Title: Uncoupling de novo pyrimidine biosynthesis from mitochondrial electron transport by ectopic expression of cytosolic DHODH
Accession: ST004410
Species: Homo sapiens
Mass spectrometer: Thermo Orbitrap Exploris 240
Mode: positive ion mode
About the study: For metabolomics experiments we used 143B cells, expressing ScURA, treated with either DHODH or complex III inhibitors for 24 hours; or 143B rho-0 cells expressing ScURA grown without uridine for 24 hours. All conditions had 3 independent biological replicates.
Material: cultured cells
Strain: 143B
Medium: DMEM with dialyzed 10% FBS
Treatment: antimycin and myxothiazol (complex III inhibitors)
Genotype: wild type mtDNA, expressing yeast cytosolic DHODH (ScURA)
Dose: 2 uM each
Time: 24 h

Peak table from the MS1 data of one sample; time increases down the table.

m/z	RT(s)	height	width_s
227.114	421	6.7e4	5
332.076	421	6.2e4	7
398.006	421	6.1e4	5
810.133	422	4.0e5	12
329.005	422	2.1e5	41
260.172	422	1.9e5	11
193.095	422	1.5e5	13
168.077	422	1.5e5	13
429.172	422	8.4e4	6
283.190	422	6.7e4	25
97.991	422	6.7e4	7
306.181	423	3.3e5	34
261.121	423	2.8e5	8
405.190	423	1.4e5	11
191.111	423	1.4e5	32
832.116	423	1.2e5	10
399.188	423	8.3e4	11
255.195	423	7.4e4	21
280.081	423	7.3e4	4
216.066	424	2.7e5	8
246.181	424	8.6e4	7
211.962	424	7.0e4	9
250.051	425	9.7e5	14
445.165	425	2.5e5	22
233.113	425	1.9e5	10
128.071	425	1.3e5	18
312.165	425	1.1e5	57
375.117	425	9.8e4	9
164.029	426	4.7e5	9
86.060	426	3.9e5	16
401.214	426	2.6e5	14
258.084	426	1.0e5	8
394.316	426	7.5e4	27
203.053	427	8.2e5	9
406.132	427	7.4e5	14
263.074	427	2.7e5	13
120.061	427	2.4e5	7
383.116	427	2.1e5	13
250.086	427	1.2e5	6
172.097	427	1.2e5	13
162.076	427	9.7e4	12
167.107	427	9.5e4	16
423.183	427	8.8e4	11
191.103	427	8.4e4	6
102.091	427	8.3e4	9
224.128	427	6.8e4	9
151.097	428	6.9e5	458
528.114	428	1.7e5	5
380.151	428	1.6e5	6
458.066	428	1.6e5	6
305.070	428	1.3e5	6
163.071	428	1.2e5	8
286.238	428	1.2e5	14
64.778	428	1.1e5	11
199.133	428	1.1e5	7
120.063	429	9.6e5	9
195.123	429	9.5e5	15
120.070	429	4.4e5	5
358.197	429	3.6e5	9
365.105	429	3.6e5	7
332.147	429	3.1e5	7
214.099	429	3.0e5	14
317.025	429	2.3e5	6
175.096	429	2.0e5	18
391.102	429	1.9e5	10
458.236	429	1.7e5	19
506.131	429	1.6e5	5
366.133	429	1.5e5	7
136.062	429	1.5e5	8
100.112	429	1.4e5	15
125.071	429	1.4e5	11
174.087	429	1.3e5	9
393.020	429	1.3e5	6
241.180	429	1.1e5	8
70.023	429	1.0e5	18
251.055	429	1.0e5	12
258.097	430	9.8e5	10
414.102	430	9.7e5	7
194.102	430	7.0e5	16
436.084	430	5.7e5	8
84.044	430	4.5e5	11
247.140	430	4.4e5	9
416.097	430	4.1e5	6
438.079	430	2.7e5	7
385.154	430	2.4e5	6
396.129	430	2.2e5	7
552.146	430	2.2e5	8
254.160	430	2.2e5	51
206.991	430	1.8e5	7
98.060	430	1.5e5	9
198.043	430	1.4e5	6
216.008	430	1.3e5	9
415.098	430	1.3e5	6
554.141	430	1.2e5	7
168.069	430	1.2e5	8
688.114	430	1.1e5	6
213.148	430	1.1e5	11
415.002	430	1.1e5	6
258.127	431	5.1e5	16
258.052	431	4.0e5	14
176.092	431	4.0e5	31
574.129	431	3.2e5	11
295.043	431	2.8e5	8
251.017	431	2.5e5	7
405.144	431	2.1e5	19
172.985	431	1.6e5	7
267.196	431	1.5e5	7
233.063	431	1.4e5	13
184.073	432	1.1e6	15
116.071	432	3.3e5	5
430.230	432	2.5e5	13
421.132	432	2.5e5	12
214.012	432	2.5e5	10
240.144	432	1.8e5	8
297.242	432	1.7e5	45
468.141	432	1.6e5	15
380.301	432	1.2e5	21
258.092	432	6.3e5	9
64.527	432	4.3e5	14
427.089	432	3.6e5	7
446.159	432	3.1e5	12
362.084	432	3.0e5	17
280.081	432	2.4e5	9
470.201	432	2.3e5	11
433.088	432	1.9e5	12
64.778	432	1.7e5	10
60.081	432	1.7e5	12
120.059	432	1.5e5	8
400.051	432	1.5e5	23
378.069	432	9.0e4	8
125.000	433	6.7e5	14
208.061	433	2.7e5	12
405.107	433	2.7e5	8
124.999	433	2.5e5	13
71.073	433	2.5e5	13
98.985	433	2.0e5	14
238.129	433	2.0e5	63
98.984	433	1.9e5	12
148.004	433	1.7e5	10
219.134	433	1.6e5	12
166.107	433	1.6e5	16
580.085	433	1.4e5	7
86.097	433	1.2e5	13
166.063	433	1.2e5	12
213.101	433	1.0e5	28
129.066	434	1.8e5	7
335.279	434	1.7e5	38
257.890	434	1.5e5	10
245.080	434	9.9e4	5
179.064	434	8.4e4	9
126.022	435	5.7e5	7
284.107	435	3.2e5	11
226.925	435	3.0e5	15
172.116	435	2.7e5	44
277.084	435	2.5e5	10
662.210	435	2.4e5	6
456.056	435	2.1e5	11
684.192	435	2.0e5	5
748.283	435	2.0e5	6
526.198	435	1.9e5	6
663.235	435	1.6e5	14
70.023	435	1.3e5	10
507.154	435	1.1e5	9
71.073	435	1.1e5	6
172.153	435	1.1e5	39
384.150	435	1.0e5	12
469.198	436	1.1e6	12
258.124	436	6.8e5	15
284.170	436	3.2e5	199
86.096	436	2.0e5	8
514.187	436	2.0e5	7
553.169	436	2.0e5	7
262.103	436	1.6e5	6
281.089	436	1.3e5	11
217.107	436	1.1e5	38
361.088	436	9.0e4	14
309.129	437	9.3e5	13
221.019	437	4.5e5	17
258.086	437	2.0e5	5
258.138	437	1.9e5	7
87.044	437	1.6e5	13
408.644	437	1.4e5	7
350.121	437	1.2e5	18
400.244	437	1.1e5	40
365.206	437	7.1e4	6
375.199	438	3.1e5	13
258.168	438	2.8e5	4
605.174	438	1.3e5	4
371.316	438	1.2e5	16
237.185	438	8.6e4	8
209.138	438	7.7e4	16
126.136	438	7.6e4	12
102.091	438	6.8e4	10
132.073	439	4.1e5	4
280.082	439	2.6e5	10
225.196	439	1.7e5	32
240.144	439	1.7e5	13
98.060	439	1.1e5	6
146.081	439	1.1e5	38
241.216	439	1.0e5	20
